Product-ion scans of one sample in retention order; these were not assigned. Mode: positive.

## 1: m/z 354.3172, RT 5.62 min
   ProductMz       height
=========================
     77.0022          3.3
    101.0369          3.1
    129.0698          5.0
    131.0876          8.4
    147.0845          4.7
    181.1991          3.9
    245.2224          4.2
    313.2919         12.1
    314.2998          4.1
    331.3042        100.0
    332.3063         15.8
    349.3118          6.5
    354.3193         25.4

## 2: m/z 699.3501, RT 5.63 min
   ProductMz       height
=========================
    163.0824          6.3
    178.9806          7.0
    209.0103          6.5
    337.0148          6.8
    337.1028        100.0
    338.1085         29.6
    355.0729         10.9
    359.0264          8.2
    371.1070         10.2
    419.4015          7.3
    661.4509          6.5
    696.6851          8.8
    697.3453         14.0
    697.4219          5.9

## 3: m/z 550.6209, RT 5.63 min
   ProductMz       height
=========================
    153.0524          1.3
    197.1211          1.9
    251.1309          1.8
    253.8892          1.3
    269.0015          1.7
    284.1208          1.3
    289.1107          1.3
    298.3480          1.7
    332.3260          2.1
    389.1652          1.6
    489.0356          2.7
    547.4339          1.6
    548.6089          2.3
    550.6279        100.0

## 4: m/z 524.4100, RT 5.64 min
   ProductMz       height
=========================
    173.0765          7.4
    187.0516          8.9
    193.0793          8.9
    223.1020         12.5
    228.9879          8.0
    241.8745         11.0
    266.9786          8.0
    328.3642          8.9
    331.3078         10.4
    337.1023          9.8
    378.2753         16.4
    462.8493          9.5
    521.9701          9.5
    522.5953        100.0

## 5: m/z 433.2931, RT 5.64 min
   ProductMz       height
=========================
    164.9686         10.6
    178.9942         20.5
    194.9959         41.4
    197.0069         25.6
    210.9900         13.5
    213.0068         26.3
    229.0017         21.2
    247.0135         18.6
    267.0594         16.3
    267.0922         21.5
    281.0769         11.5
    281.1088         17.0
    431.2435         10.3
    433.2980        100.0

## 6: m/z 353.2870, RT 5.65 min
   ProductMz       height
=========================
     75.0211         11.9
     95.0107          7.3
    117.0677         14.2
    131.0847         17.7
    135.0783          6.4
    147.0828          7.5
    295.2819          6.6
    313.2914         36.0
    331.3018        100.0
    332.3047         10.0
    349.3199          9.9
    351.2128         16.4
    351.2585          7.3
    353.2847          7.7

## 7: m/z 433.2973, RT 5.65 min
   ProductMz       height
=========================
    163.9661          5.5
    194.9922          7.0
    196.9772          9.8
    197.0107         12.0
    198.9914         11.0
    214.0013          5.7
    214.9849         10.1
    228.9995         15.3
    231.0193          5.7
    247.0132          6.2
    248.0164          5.0
    267.0866          9.3
    297.1010          8.1
    433.2986        100.0

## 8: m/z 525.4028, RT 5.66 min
   ProductMz       height
=========================
     77.0022          9.5
    191.8853          9.8
    197.0583          9.8
    225.0569         11.5
    226.9464          9.5
    331.3000         16.0
    377.2782         18.0
    389.2438         16.0
    449.4791          9.8
    503.2781         10.4
    507.2862         12.1
    522.5986        100.0
    523.3970         14.5
    523.6037         50.6

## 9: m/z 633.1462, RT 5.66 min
   ProductMz       height
=========================
    109.0632          8.4
    159.1149          8.4
    164.9102          8.4
    215.1120          9.6
    225.0568         18.9
    241.9308          8.4
    279.1571         11.7
    285.0092         10.2
    301.0597          8.1
    357.0653          9.0
    371.1107         12.6
    421.2149         10.2
    479.1162          9.0
    633.1476        100.0

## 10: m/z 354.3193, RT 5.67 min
   ProductMz       height
=========================
     75.0196          5.8
     76.9993          6.1
     79.0147          5.8
     95.0117         15.4
    117.0666          8.5
    131.0868         12.4
    147.0772         12.5
    295.2796          8.9
    313.2908         24.8
    314.2950         10.6
    331.3038        100.0
    332.3038         32.1
    349.3151          9.5
    354.3188         90.7

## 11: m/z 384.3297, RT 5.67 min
   ProductMz       height
=========================
    137.0582          2.1
    171.0133          2.8
    183.1761          2.4
    198.0801          2.2
    257.2457          2.1
    293.1320          2.1
    311.1446          2.1
    338.3381          4.1
    339.3482          3.8
    339.3788          3.1
    340.3612          2.8
    360.3459          2.8
    365.2098          2.1
    384.3307        100.0

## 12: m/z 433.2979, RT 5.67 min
   ProductMz       height
=========================
    123.0373          8.7
    179.0065         10.5
    194.9947          8.7
    196.9713          9.1
    198.0111          6.9
    213.0093          7.9
    214.9836         14.8
    250.0961          6.5
    267.0882         16.2
    268.0789          6.9
    281.1015          7.1
    297.0977          8.7
    431.3063          6.3
    433.3018        100.0

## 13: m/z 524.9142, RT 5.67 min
   ProductMz       height
=========================
    223.0971          8.6
    229.9959          6.5
    245.2170          6.9
    249.9920          6.9
    265.2631          9.8
    331.3022          7.4
    332.3083          9.1
    339.1794          7.4
    440.0463          9.6
    490.2637          6.5
    522.5909        100.0
    522.7734          6.7
    523.3253          6.7
    524.9162         13.2

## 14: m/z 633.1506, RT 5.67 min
   ProductMz       height
=========================
    217.1122          5.3
    223.0301          4.9
    224.0716          5.3
    254.8727          5.8
    295.2057          4.4
    299.0731          5.0
    356.0674          6.2
    357.0748          7.3
    373.1033          7.6
    448.1168          4.6
    597.4244          4.7
    630.3098          4.7
    631.4228          5.8
    633.1499        100.0

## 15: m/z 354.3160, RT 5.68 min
   ProductMz       height
=========================
     75.0194          9.0
     76.9992         20.7
     93.0318          6.7
     95.0090          6.9
    117.0686          9.1
    121.0688          6.4
    131.0904         14.2
    147.0805         16.8
    149.0987          6.5
    313.2905         22.6
    314.3046          8.2
    331.3032        100.0
    332.3025         25.9
    354.3174         46.0

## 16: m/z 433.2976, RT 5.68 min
   ProductMz       height
=========================
    178.9997         14.4
    180.9791          8.9
    194.9939         14.4
    196.9713         12.7
    197.0104         14.9
    198.9855         12.9
    199.9855          9.8
    214.9864         20.2
    228.9957         12.2
    265.0837          9.3
    267.0837         10.9
    281.1090         19.1
    283.0816         15.6
    433.2990        100.0

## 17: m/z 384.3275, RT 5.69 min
   ProductMz       height
=========================
    123.0246          2.0
    153.0395          3.7
    237.1164          2.3
    245.0483          2.3
    251.1209          1.9
    270.1086          2.7
    311.1426          1.9
    321.3095          2.3
    325.3357          2.4
    338.3282          4.1
    358.9931          2.9
    382.1311          2.1
    382.3967          2.8
    384.3301        100.0

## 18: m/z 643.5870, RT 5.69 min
   ProductMz       height
=========================
    137.0057          5.3
    139.0237          5.9
    143.0708          5.1
    171.0136         10.8
    173.0095          8.3
    313.0845          7.1
    337.1048         10.4
    338.1034          9.1
    365.1274          5.7
    391.3062         23.0
    392.3002         17.1
    407.3017         14.2
    640.0167          7.3
    643.5882        100.0

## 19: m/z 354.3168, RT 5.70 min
   ProductMz       height
=========================
     76.9990         11.7
     79.0148          8.9
     95.0110         10.7
    113.0749          7.0
    117.0681          9.6
    131.0848         21.9
    145.1011          6.7
    147.0798         11.3
    295.2757          5.9
    313.2905         49.8
    314.2924          8.7
    331.3015        100.0
    332.3063         31.1
    354.3188         56.1

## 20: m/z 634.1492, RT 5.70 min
   ProductMz       height
=========================
    171.0378         12.4
    217.0960         17.9
    245.1167         16.9
    319.1846         12.9
    365.1364         14.9
    373.0839         19.4
    375.1544         12.4
    411.1486         15.4
    453.2506         22.9
    505.4148         12.4
    619.6086         12.9
    631.4552         16.9
    632.6016         15.9
    634.1503        100.0

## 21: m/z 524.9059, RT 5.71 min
   ProductMz       height
=========================
    149.0577          7.4
    219.2100          8.1
    223.0504          9.8
    313.2871          9.8
    331.2989         22.1
    377.2407         11.5
    377.7753         10.1
    415.2380          8.4
    501.6949          8.4
    507.4403          8.4
    522.5529          9.8
    522.6022        100.0
    523.3231         12.3
    524.9084         18.7

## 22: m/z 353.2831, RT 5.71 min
   ProductMz       height
=========================
     99.0566         11.0
    107.0495         11.4
    117.0705         19.2
    121.0647         14.2
    131.0860         11.4
    231.2181          9.8
    295.2841         29.2
    313.2927         18.9
    331.3023        100.0
    332.3078         18.5
    333.3016         16.0
    349.3151         25.8
    350.3188         11.0
    353.2818         22.8

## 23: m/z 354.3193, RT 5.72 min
   ProductMz       height
=========================
    105.0328          3.4
    113.0729          6.1
    117.0705          5.6
    131.0856          8.0
    132.0870          4.2
    145.1020          3.4
    149.0974          7.0
    295.2875          7.5
    313.2910         29.9
    314.2911          4.8
    315.2820          3.9
    331.3026        100.0
    332.3088         28.3
    354.3214         64.9

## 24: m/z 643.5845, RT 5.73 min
   ProductMz       height
=========================
    121.0084          9.5
    137.0095          7.2
    152.9998          9.1
    155.0152          6.1
    171.0177         10.3
    243.1795          5.1
    389.2927          6.0
    391.3075         25.8
    392.3094         11.7
    407.2981          9.7
    612.4386          6.1
    641.4259          6.8
    641.4768          6.0
    643.5866        100.0

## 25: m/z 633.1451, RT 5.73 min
   ProductMz       height
=========================
    175.1068          5.3
    300.0645          6.7
    311.3187          7.0
    337.1186          6.4
    356.0747          5.9
    357.0687          7.6
    372.1003          6.1
    373.1035         11.9
    409.1435          5.3
    447.1080          5.4
    465.3467          5.3
    468.8647          5.4
    556.4329          5.6
    633.1473        100.0

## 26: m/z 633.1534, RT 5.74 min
   ProductMz       height
=========================
    167.0515          2.6
    207.0383          2.5
    224.0574          3.3
    225.0606          4.7
    301.0652          4.5
    355.0693          6.0
    356.0713          4.4
    357.0668          8.8
    361.0306          2.7
    371.1102          4.3
    372.1075          4.3
    373.1018         11.0
    447.1356          2.6
    633.1519        100.0

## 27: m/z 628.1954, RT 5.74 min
   ProductMz       height
=========================
    223.0623         71.0
    224.0608         16.5
    225.0432         16.1
    281.0507         23.0
    285.0077         37.9
    299.0671         26.0
    355.0694         95.5
    356.0692         38.9
    357.0662         16.3
    371.1016        100.0
    372.1004         27.3
    373.0969         37.8
    430.0896         17.3
    445.1189         43.3

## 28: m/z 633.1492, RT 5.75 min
   ProductMz       height
=========================
    223.0635          7.8
    224.0619          3.2
    225.0387          2.7
    226.0510          3.2
    299.0558          2.7
    300.0571          3.0
    355.0712          5.1
    356.0702          4.9
    357.0668          8.6
    371.1025         11.5
    372.1001          4.6
    373.0993         10.9
    447.1193          3.4
    633.1500        100.0

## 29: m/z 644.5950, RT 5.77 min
   ProductMz       height
=========================
    121.0126         24.9
    122.0131         13.4
    171.0134         32.3
    172.0133         19.7
    173.0071         17.1
    337.0834         15.2
    389.2902         18.6
    391.3068        100.0
    392.3088         19.0
    393.2934         15.2
    408.3100         14.9
    641.4806         16.0
    642.5027         24.9
    644.5861         75.8

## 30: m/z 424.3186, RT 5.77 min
   ProductMz       height
=========================
    117.9592          5.9
    123.0381          5.6
    137.1247          4.7
    146.9779          5.6
    180.9819          5.1
    188.0334          4.4
    195.0651          6.6
    253.1149          7.1
    382.4554          5.1
    393.2023          4.7
    394.2596          5.6
    395.2222          8.1
    422.2158          7.6
    424.3239        100.0

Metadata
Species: Homo sapiens
Instrument: maXis
Run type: standard
Dataset: DrugMetabolism
Keywords: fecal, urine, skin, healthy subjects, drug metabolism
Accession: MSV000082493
